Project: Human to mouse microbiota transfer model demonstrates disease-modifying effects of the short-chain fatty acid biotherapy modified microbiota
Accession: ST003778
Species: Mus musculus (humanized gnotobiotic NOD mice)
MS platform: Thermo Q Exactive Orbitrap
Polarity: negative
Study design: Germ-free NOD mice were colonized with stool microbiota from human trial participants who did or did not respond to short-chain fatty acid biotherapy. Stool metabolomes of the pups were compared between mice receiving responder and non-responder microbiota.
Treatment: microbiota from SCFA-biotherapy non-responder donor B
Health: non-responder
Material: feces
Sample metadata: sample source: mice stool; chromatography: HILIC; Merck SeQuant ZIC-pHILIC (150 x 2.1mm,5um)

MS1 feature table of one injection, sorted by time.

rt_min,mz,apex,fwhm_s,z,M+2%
4.97,235.0810,1.5e6,9,-,-
4.97,421.1598,1.5e6,21,-,-
4.97,418.1903,1.5e6,7,-,-
4.97,277.1212,1.5e6,11,-,-
4.97,249.0962,1.4e6,14,-,-
4.97,278.1030,1.4e6,26,-,-
4.97,356.1821,1.4e6,7,-,-
4.97,129.0920,1.4e6,10,-,-
4.97,173.1183,1.4e6,8,-,-
4.97,263.1403,1.4e6,10,-,-
4.97,271.1914,1.4e6,7,-,-
4.97,370.1966,1.3e6,8,-,-
4.97,253.1196,1.3e6,10,-,-
4.97,284.1133,1.3e6,24,-,-
4.97,327.1028,1.2e6,14,-,-
4.97,363.1559,1.2e6,14,-,-
4.97,226.1084,1.2e6,22,-,-
4.97,445.2431,1.2e6,7,-,-
4.97,213.1132,1.2e6,7,-,-
4.97,314.2088,1.2e6,8,-,-
4.97,154.0622,1.2e6,10,-,-
4.97,174.0973,1.1e6,6,-,-
4.97,261.1710,9.5e5,10,-,-
4.97,241.0983,8.6e5,11,-,-
4.97,327.1580,8.4e5,17,-,-
4.98,315.1436,2.8e6,7,-,-
4.98,540.2558,2.7e6,7,1,-
4.98,324.1579,2.7e6,8,-,-
4.98,211.0809,2.7e6,9,-,-
4.98,211.0974,2.4e6,8,-,-
4.98,423.1725,2.3e6,11,-,-
4.98,299.1491,2.3e6,12,-,-
4.98,300.1930,2.1e6,11,-,-
4.98,240.0901,2.1e6,7,-,-
4.98,195.5877,2.1e6,10,-,-
4.98,387.1497,2.0e6,10,-,-
4.98,339.1805,2.0e6,7,-,-
4.98,533.2607,2.0e6,6,-,-
4.98,253.1079,2.0e6,11,-,-
4.98,298.1413,1.8e6,10,-,-
4.98,212.0889,1.8e6,6,-,-
4.98,343.1771,1.7e6,8,-,-
4.98,279.0868,1.7e6,34,-,-
4.98,401.1824,1.7e6,5,-,-
4.98,409.2585,1.7e6,8,-,-
4.98,157.0869,1.6e6,9,-,-
4.98,215.1112,1.6e6,7,-,-
4.98,313.1653,1.6e6,10,-,-
4.98,349.2018,1.5e6,14,-,-
4.98,247.5985,1.5e6,6,-,-
4.98,311.1619,1.5e6,18,-,-
4.98,479.2389,1.4e6,9,-,-
4.98,434.1867,1.4e6,5,-,-
4.98,175.0974,1.4e6,24,-,-
4.98,473.1840,1.4e6,11,-,-
4.98,275.1864,1.4e6,8,-,-
4.98,446.1927,1.3e6,9,-,-
4.98,448.1620,1.3e6,9,-,-
4.98,251.1211,1.3e6,5,-,-
4.98,237.0783,1.3e6,19,-,-
4.98,308.1133,1.2e6,27,-,-
4.98,325.1645,1.1e6,7,-,-
4.98,367.1514,9.2e5,14,-,-
5.00,379.2114,2.3e6,11,-,-
5.00,389.1923,1.7e6,9,-,-
5.00,200.0928,1.6e6,15,-,-
5.00,208.5914,1.5e6,8,-,-
5.00,179.1002,1.3e6,5,-,-
5.00,478.2310,1.1e6,7,-,-
5.00,471.1710,1.1e6,11,-,-
5.00,435.1764,1.1e6,9,-,-
5.00,314.1243,1.0e6,14,-,-
5.00,358.1960,9.8e5,9,-,-
5.00,202.1084,9.0e5,9,-,-
5.01,115.0763,2.3e6,21,-,-
5.01,293.0666,2.0e6,25,-,-
5.01,261.1347,1.5e6,8,-,-
5.01,309.0974,1.2e6,26,-,-
5.01,347.0770,1.1e6,23,-,-
5.01,227.1037,9.3e5,31,-,-
5.03,254.1029,2.7e6,31,-,-
5.03,224.0926,2.6e6,31,-,-
5.03,371.2195,2.3e6,8,-,-
5.03,297.1463,2.2e6,14,-,-
5.03,353.1726,2.0e6,21,-,-
5.03,377.0872,1.8e6,33,-,-
5.03,287.1501,1.5e6,43,-,-
5.03,351.1555,1.3e6,15,-,-
5.03,352.1757,1.1e6,10,-,-
5.03,361.0925,1.0e6,16,-,-
5.03,287.0565,9.9e5,16,-,-
5.03,334.0933,8.6e5,19,-,-
5.03,338.0700,8.3e5,10,-,-
5.03,355.1026,8.3e5,34,-,-
5.03,313.2382,8.0e5,25,-,-
5.04,399.1923,1.9e6,20,-,-
5.04,185.1059,1.1e6,12,-,-
5.04,449.1085,9.0e5,15,-,-
5.04,337.1410,6.5e5,6,-,-
5.06,334.1294,7.2e5,5,-,-
5.06,516.2449,6.8e5,14,-,-
5.06,375.2748,5.8e5,11,-,-
5.06,305.0870,5.5e5,16,-,-
5.06,254.2206,5.1e5,5,-,-
5.07,606.4084,1.2e6,59,-,-
5.07,364.1401,7.0e5,16,-,-
5.09,256.0647,2.1e6,34,-,-
5.09,415.1912,7.5e5,8,-,-
5.09,281.1148,6.9e5,15,-,-
5.09,263.0577,6.7e5,22,-,-
5.09,329.0670,5.9e5,15,-,-
5.09,390.1193,5.7e5,12,-,-
5.10,347.1358,2.5e6,17,-,-
5.10,465.3015,9.8e5,15,-,-
5.10,274.1295,6.6e5,18,-,-
5.10,352.1397,6.3e5,9,-,-
5.12,304.1337,1.6e6,17,-,-
5.12,337.0920,1.6e6,35,-,-
5.12,158.0947,9.2e5,11,-,-
5.12,229.1192,6.7e5,21,-,-
5.12,321.1460,5.7e5,15,-,-
5.12,257.1143,3.9e5,4,-,-
5.14,639.1555,1.5e6,23,1,-
5.14,270.0973,1.2e6,36,-,-
5.14,365.1359,9.7e5,20,-,-
5.14,280.1185,8.8e5,27,-,-
5.14,291.0525,8.0e5,25,-,-
5.14,215.1398,6.8e5,25,-,-
5.14,554.1391,6.2e5,15,-,-
5.14,219.1752,6.1e5,20,-,-
5.14,215.0927,5.5e5,9,-,-
5.14,235.1701,5.0e5,8,-,-
5.14,206.0822,4.8e5,8,-,-
5.14,376.1807,3.9e5,10,-,-
5.15,257.1382,1.6e6,15,-,-
5.15,273.0974,6.4e5,32,-,-
5.15,363.0716,5.6e5,26,-,-
5.15,312.1440,5.6e5,21,-,-
5.15,276.0879,5.6e5,24,-,-
5.15,372.2148,5.3e5,13,-,-
5.15,396.1287,5.0e5,25,-,-
5.15,220.0966,4.6e5,8,-,-
5.17,236.0561,3.1e6,35,-,-
5.17,238.0718,1.3e6,48,-,-
5.17,114.0685,1.3e6,15,-,-
5.17,352.1040,6.6e5,16,-,-
5.17,397.1126,6.4e5,23,-,-
5.17,265.1194,6.2e5,20,-,-
5.17,420.1296,5.8e5,19,-,-
5.17,292.0828,5.7e5,41,-,-
5.17,321.0613,5.4e5,12,-,-
5.17,231.1235,4.5e5,8,-,-
5.17,556.3248,4.3e5,32,-,-
5.18,364.1036,6.9e5,25,-,-
5.18,290.1029,6.8e5,32,-,-
5.18,300.1086,6.3e5,15,-,-
5.18,354.1186,6.3e5,23,-,-
5.18,230.1030,6.1e5,14,-,-
5.18,338.0887,5.2e5,24,-,-
5.18,363.1085,5.2e5,13,-,-
5.18,257.1028,5.0e5,20,-,-
5.18,304.5709,4.8e5,7,-,-
5.18,259.1303,4.3e5,10,-,-
5.18,310.1421,3.8e5,5,-,-
5.18,87.0086,3.6e5,72,-,-
5.20,303.0899,2.4e6,33,-,-
5.20,244.0825,1.3e6,36,-,-
5.20,227.0925,1.2e6,36,-,-
5.20,322.0928,1.1e6,31,-,-
5.20,224.0562,6.6e5,16,-,-
5.20,159.1025,5.1e5,26,-,-
5.20,312.1577,4.6e5,6,-,-
5.20,281.1020,4.6e5,28,-,-
5.20,303.0724,4.6e5,15,-,-
5.21,293.1509,1.0e6,30,-,-
5.21,212.0926,9.3e5,35,-,-
5.21,609.1446,6.4e5,36,-,-
5.21,406.2679,5.2e5,10,-,-
5.21,227.1392,4.4e5,14,-,-
5.21,249.0421,4.3e5,16,-,-
5.21,181.0689,3.5e5,15,-,-
5.23,338.1244,7.2e5,26,-,-
5.23,361.1616,6.6e5,32,-,-
5.23,472.3508,5.7e5,24,-,-
5.24,229.1443,2.7e6,25,-,-
5.24,459.3748,9.4e5,52,-,-
5.24,368.1339,6.5e5,31,-,-
5.24,315.0715,5.2e5,75,-,-
5.24,275.0771,4.3e5,12,-,-
5.24,216.0874,4.2e5,54,-,-
5.24,295.0999,4.2e5,7,-,-
5.24,285.1116,3.3e5,7,-,-
5.26,440.2032,3.8e5,10,-,-
5.26,481.3166,3.8e5,14,-,-
5.27,302.1718,7.8e5,26,-,-
5.27,207.0665,5.6e5,23,-,-
5.27,138.0559,5.3e5,21,-,-
5.27,247.0822,4.7e5,34,-,-
5.27,289.0934,4.2e5,12,-,-
5.27,199.1702,4.1e5,7,-,-
5.27,245.1030,3.9e5,6,-,-
5.29,123.9019,1.2e6,40,-,-
5.29,260.1136,7.0e5,29,-,-
5.29,180.0665,5.0e5,36,-,-
5.29,314.0676,4.7e5,14,-,-
5.29,225.0404,4.2e5,7,-,-
5.29,404.1350,4.1e5,5,-,-
5.29,287.1275,3.3e5,10,-,-
5.29,234.1097,3.0e5,5,-,-
5.30,210.0769,1.3e6,86,-,-
5.30,480.3129,6.5e5,51,-,-
5.30,304.1183,3.4e5,11,-,-
5.32,242.6083,4.6e5,11,-,-
5.32,183.1025,3.4e5,5,-,-
5.33,322.1428,7.3e5,18,-,-
5.33,455.3522,3.8e5,18,-,-
5.33,188.0927,3.7e5,40,-,-
5.35,296.0855,5.2e5,6,-,-
5.35,392.1809,4.3e5,6,-,-
5.35,332.1142,4.0e5,7,-,-
5.35,269.1148,3.9e5,8,-,-
5.35,231.0871,3.6e5,9,-,-
5.36,247.1548,4.0e5,32,-,-
5.36,258.0978,3.7e5,11,-,-
5.36,235.1085,3.6e5,15,-,-
5.36,409.1620,3.5e5,10,-,-
5.36,312.1573,3.3e5,8,-,-
5.38,267.1232,3.3e5,5,-,-
5.38,101.0242,3.3e5,34,-,-
5.38,261.1349,3.2e5,13,-,-
5.39,319.1304,4.0e5,16,-,-
5.39,279.0993,4.0e5,31,-,-
5.39,283.1177,3.6e5,11,-,-
5.39,394.1505,3.5e5,5,-,-
5.39,459.2205,3.4e5,5,-,-
5.39,169.0868,3.2e5,25,-,-
5.41,359.1245,4.6e5,29,-,-
5.42,371.0967,3.2e5,11,-,-
5.42,317.0678,3.2e5,9,-,-
5.44,282.0975,6.4e5,76,-,-
5.44,263.1289,3.7e5,19,-,-
5.44,475.1234,3.6e5,12,-,-
5.45,127.0763,3.4e5,16,-,-
5.47,255.0509,6.5e5,76,-,-
5.48,228.1324,1.3e6,43,-,-
5.48,206.0459,3.2e5,12,-,-
5.48,227.1384,3.0e5,15,-,-
5.50,290.6371,3.6e5,21,-,-
5.51,185.0818,3.8e5,15,-,-
5.53,215.1288,7.0e5,33,-,-
5.53,299.1280,5.2e5,39,-,-
5.53,113.0607,4.0e5,31,-,-
5.53,332.1138,3.9e5,5,-,-
5.53,342.1674,3.5e5,9,-,-
5.54,289.1281,3.8e5,7,-,-
5.54,233.1027,3.1e5,15,-,-
5.56,125.8997,7.0e5,40,-,-
5.56,193.0169,3.6e5,25,-,-
5.57,305.1054,4.1e5,17,-,-
5.57,357.1901,3.5e5,11,-,-
5.57,422.2651,3.4e5,6,-,-
5.59,331.1514,3.2e5,10,-,-
5.59,202.0748,3.1e5,14,-,-
5.60,433.1132,3.2e5,8,-,-
5.62,166.0542,1.0e6,131,-,-
5.65,313.1082,1.2e6,54,-,-
5.65,196.0940,4.5e5,25,-,-
5.67,568.3022,4.0e5,12,-,-
5.67,298.1417,3.4e5,7,-,-
5.67,449.3263,3.2e5,14,-,-
5.68,391.2859,7.8e5,23,-,-
5.68,96.9696,3.2e5,27,-,-
5.70,282.0617,3.2e5,15,-,-
5.70,288.1554,3.1e5,21,-,-
5.70,411.2372,3.1e5,23,-,-
5.73,283.6477,2.9e6,24,-,-
5.73,300.0588,4.7e5,60,-,-
5.73,249.6509,3.9e5,11,-,-
5.73,377.2901,3.5e5,11,-,-
5.73,262.1086,3.4e5,7,-,-
5.73,258.0979,3.3e5,15,-,-
5.73,289.0929,3.1e5,18,-,-
5.76,249.0969,3.4e5,20,-,-
5.77,515.1219,5.8e5,28,-,-
5.79,299.0559,2.3e6,64,-,-
5.79,234.1094,5.0e5,20,-,-
5.79,406.2673,4.3e5,24,-,-
5.79,491.2873,3.5e5,11,-,-
5.79,322.1419,3.4e5,9,-,-
5.80,340.1034,3.3e5,32,-,-
5.82,423.2014,4.2e5,8,-,-
5.82,237.1129,4.0e5,21,-,-
5.82,195.0858,3.5e5,8,-,-
5.83,239.1286,1.3e6,12,-,-
5.83,243.1709,6.9e5,17,-,-
5.83,385.0919,6.3e5,11,-,-
5.83,314.0672,6.1e5,27,-,-
5.83,302.1477,4.5e5,31,-,-
5.83,204.0912,3.9e5,10,-,-
5.83,404.1350,3.7e5,10,-,-
5.85,272.0929,9.8e5,15,-,-
5.85,405.1576,3.9e5,17,-,-
5.86,94.9804,1.6e6,115,-,-
5.86,365.2327,5.2e5,29,-,-
5.86,291.0869,4.3e5,34,-,-
5.86,450.1405,3.1e5,8,-,-
5.86,408.1291,3.1e5,9,-,-
5.86,323.1615,3.1e5,33,-,-
5.88,301.1441,2.3e6,23,-,-
5.88,243.1238,1.8e6,54,-,-
5.88,490.3608,6.6e5,59,-,-
5.88,383.2055,5.0e5,26,-,-
5.88,211.1338,4.8e5,8,-,-
5.88,465.3227,4.3e5,21,-,-
5.88,338.0694,4.1e5,14,-,-
5.88,321.0613,3.4e5,39,-,-
5.88,274.0726,3.3e5,6,-,-
5.88,194.0788,3.2e5,7,-,-
5.88,219.1234,3.2e5,32,-,-
5.89,283.0608,7.5e5,61,-,-
5.89,175.0973,7.3e5,22,-,-
5.89,301.0741,6.1e5,9,-,-
5.89,121.0581,4.9e5,45,-,-
5.89,357.1905,4.7e5,11,-,-
5.89,188.9514,4.4e5,12,-,-
5.89,389.1238,4.0e5,15,-,-
5.89,187.0973,3.2e5,17,-,-
5.89,202.1082,3.1e5,12,-,-
5.91,257.0665,2.3e6,35,-,-
5.91,293.0665,1.9e6,21,1,-
5.91,229.1555,1.2e6,15,-,-
5.91,315.0984,6.0e5,11,-,-
5.91,221.0277,5.8e5,21,-,-
5.91,215.0923,5.2e5,28,-,-
5.91,637.3072,4.7e5,17,-,-
5.91,271.0304,3.3e5,18,-,-
5.91,401.2177,3.2e5,15,-,-
5.92,129.0555,1.7e6,15,-,-
5.92,209.0452,8.6e5,48,-,-
5.92,297.1460,7.4e5,20,-,-
5.92,112.9918,6.5e5,15,-,-
5.92,352.1039,5.2e5,25,-,-
5.92,167.0199,4.3e5,23,-,-
5.94,399.1915,3.2e6,16,1,-
5.94,195.0295,1.3e6,19,-,-
5.94,275.0770,5.7e5,27,-,-
5.94,265.1193,5.1e5,29,-,-
5.94,361.1396,5.0e5,19,-,-
5.94,273.1342,4.6e5,24,-,-
5.94,170.0821,4.4e5,84,-,-
5.94,320.0775,4.1e5,32,-,-
5.94,323.1403,4.1e5,10,-,-
5.94,375.1441,3.6e5,5,-,-
5.94,202.0740,3.5e5,13,-,-
5.94,320.1334,3.5e5,11,-,-
5.94,190.9483,3.1e5,9,-,-
5.95,297.0968,1.3e6,25,-,-
5.95,324.1075,8.9e5,40,-,-
5.95,413.1080,5.0e5,41,-,-
5.95,197.0817,4.6e5,65,-,-
5.95,369.1180,4.0e5,44,-,-
5.95,268.0540,3.9e5,6,-,-
5.95,164.0715,3.7e5,24,-,-
5.95,265.1447,3.3e5,7,-,-
5.95,111.0086,3.3e5,11,-,-
5.95,433.1130,3.0e5,23,-,-
5.97,253.0716,3.0e6,78,1,15
5.97,174.9857,2.6e6,15,-,-
5.97,209.0816,1.8e6,18,-,-
5.97,301.0563,8.8e5,16,-,-
5.97,353.0870,8.2e5,26,-,-
5.97,258.0842,8.1e5,31,-,-
5.97,193.0503,7.2e5,17,-,-
5.97,287.1281,6.1e5,17,-,-
5.97,249.0423,5.0e5,20,-,-
5.97,138.0559,4.9e5,20,-,-
5.97,396.1010,4.9e5,32,-,-
5.97,305.1056,4.7e5,19,-,-
5.97,471.7426,4.7e5,24,-,-
5.97,393.2858,4.0e5,16,-,-
5.97,379.1230,3.5e5,18,-,-
5.97,385.1859,3.4e5,19,-,-
5.98,285.0618,1.7e6,25,-,-
5.98,243.0512,9.5e5,22,-,-
5.98,135.0449,6.6e5,30,-,-
5.98,298.1412,4.7e5,15,-,-
5.98,281.1142,4.1e5,30,-,-
5.98,324.1574,4.1e5,20,-,-
5.98,207.0119,3.7e5,16,-,-
5.98,370.0948,3.5e5,11,-,-
5.98,409.2588,3.2e5,25,-,-
6.00,304.0818,9.3e5,21,-,-
6.00,192.0668,7.3e5,20,-,-
6.00,276.0876,6.0e5,21,-,-
6.00,150.0195,4.6e5,15,-,-
6.00,326.1241,4.5e5,27,-,-
6.00,159.0297,4.4e5,51,-,-
6.00,308.0764,4.1e5,37,-,-
6.00,125.0606,3.7e5,23,-,-
6.00,299.1130,3.7e5,15,-,-
